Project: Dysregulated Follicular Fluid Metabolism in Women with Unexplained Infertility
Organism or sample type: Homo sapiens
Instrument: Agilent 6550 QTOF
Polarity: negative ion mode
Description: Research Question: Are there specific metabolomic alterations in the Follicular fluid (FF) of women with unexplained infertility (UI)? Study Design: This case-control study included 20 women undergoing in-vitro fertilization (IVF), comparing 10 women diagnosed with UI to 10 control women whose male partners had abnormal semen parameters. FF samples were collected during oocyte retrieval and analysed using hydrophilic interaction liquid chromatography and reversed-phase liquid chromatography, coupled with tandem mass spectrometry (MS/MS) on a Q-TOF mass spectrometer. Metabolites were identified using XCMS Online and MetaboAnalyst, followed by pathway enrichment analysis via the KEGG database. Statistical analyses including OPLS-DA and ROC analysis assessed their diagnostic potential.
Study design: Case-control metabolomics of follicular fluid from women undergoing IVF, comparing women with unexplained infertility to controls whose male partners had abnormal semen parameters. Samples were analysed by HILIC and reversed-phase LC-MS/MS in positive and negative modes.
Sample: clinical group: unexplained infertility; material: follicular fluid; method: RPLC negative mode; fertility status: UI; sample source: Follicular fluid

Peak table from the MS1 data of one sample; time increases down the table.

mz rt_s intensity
964.828 702 3.3e3
236.992 702 1.3e3
791.573 707 4.3e3
790.581 707 3.1e3
866.613 707 2.6e3
798.552 711 3.9e3
874.577 711 3.1e3
853.630 716 4.0e3
376.988 716 2.2e3
894.645 716 2.1e3
360.994 716 2.0e3
868.628 716 1.9e3
250.993 716 1.4e3
743.595 719 2.9e3
292.983 719 2.2e3
278.986 719 2.1e3
314.983 719 2.1e3
232.982 719 1.9e3
544.998 719 1.7e3
260.992 719 1.6e3
522.995 719 1.5e3
579.001 719 1.5e3
193.082 719 1.4e3
793.004 719 1.4e3
737.006 719 1.3e3
769.610 724 5.1e3
796.627 724 4.0e3
468.994 724 2.0e3
910.628 724 2.0e3
464.994 724 1.9e3
424.991 724 1.8e3
408.993 724 1.8e3
560.998 724 1.8e3
202.989 724 1.7e3
270.978 724 1.7e3
859.010 724 1.6e3
629.008 724 1.6e3
730.999 724 1.5e3
274.988 724 1.5e3
745.004 724 1.5e3
922.677 728 2.2e3
348.986 728 1.7e3
588.321 728 1.7e3
886.625 728 1.6e3
272.992 728 1.5e3
697.006 728 1.5e3
855.012 728 1.3e3
142.989 728 1.2e3
958.713 732 2.7e3
912.642 732 2.4e3
326.991 732 1.7e3
496.995 732 1.7e3
528.296 732 1.6e3
978.738 736 5.6e3
974.742 736 3.8e3
952.725 736 3.0e3
783.625 736 2.7e3
980.754 741 4.9e3
745.512 741 3.1e3
925.648 741 3.0e3
298.997 741 2.1e3
575.463 741 2.0e3
470.993 741 1.9e3
903.579 741 1.3e3
483.280 745 3.0e3
593.469 745 2.3e3
485.286 745 1.5e3
915.618 750 3.8e3
871.675 754 5.0e3
316.126 754 2.6e3
643.233 754 2.4e3
298.993 754 2.3e3
889.591 754 2.2e3
627.550 759 4.9e3
748.521 759 2.6e3
217.010 759 2.5e3
218.987 759 1.7e3
875.665 764 3.2e3
282.985 764 2.3e3
862.656 768 5.4e3
917.629 768 4.1e3
881.571 768 3.3e3
174.952 768 2.4e3
874.675 768 2.0e3
893.014 768 1.7e3
879.574 773 4.6e3
873.684 773 4.5e3
927.661 773 2.3e3
893.590 777 4.3e3
911.625 777 3.0e3
423.319 786 3.7e3
542.838 786 3.5e3
829.017 786 2.4e3
965.555 791 3.9e3
480.999 791 3.8e3
967.560 791 3.3e3
193.082 791 2.2e3
528.297 791 2.0e3
963.546 791 2.0e3
241.004 795 3.2e3
